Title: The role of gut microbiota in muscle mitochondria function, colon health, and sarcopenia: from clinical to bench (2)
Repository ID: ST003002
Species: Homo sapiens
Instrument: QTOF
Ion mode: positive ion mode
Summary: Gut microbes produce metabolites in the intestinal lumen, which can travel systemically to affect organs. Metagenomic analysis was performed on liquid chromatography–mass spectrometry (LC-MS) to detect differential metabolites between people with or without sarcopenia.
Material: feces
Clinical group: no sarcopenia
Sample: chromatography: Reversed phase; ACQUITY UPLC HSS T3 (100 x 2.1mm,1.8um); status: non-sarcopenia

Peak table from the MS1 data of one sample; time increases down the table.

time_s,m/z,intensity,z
667,565.3,3.0e2,-
668,716.5,3.3e2,-
668,349.3,3.3e2,-
668,369.3,3.0e2,-
668,551.3,8.1e2,-
668,730.5,3.6e2,-
669,363.3,9.5e2,-
669,424.4,4.6e2,-
669,181.1,5.6e2,-
669,686.5,5.4e2,-
670,628.5,9.5e2,-
670,642.5,5.4e2,-
670,270.3,4.5e2,-
670,563.3,1.5e3,1
670,541.4,6.1e2,-
670,441.4,5.5e2,-
670,441.4,3.8e2,-
670,527.4,2.4e2,-
671,658.5,3.1e2,-
672,629.5,4.3e2,-
672,663.5,4.3e2,-
672,239.1,3.6e2,-
672,408.4,1.3e3,-
673,584.5,1.3e3,-
673,391.3,3.0e2,-
674,535.3,1.3e3,-
674,553.3,1.2e3,1
674,552.3,1.1e3,-
674,569.3,8.2e2,-
674,151.1,4.1e2,-
674,354.3,3.2e2,-
675,585.5,5.0e2,-
675,545.4,4.5e2,-
675,425.4,3.6e2,-
675,540.4,1.8e3,-
675,195.1,4.0e2,-
675,443.4,3.3e2,-
676,185.1,6.5e2,-
676,483.4,5.3e2,-
676,602.4,3.0e2,-
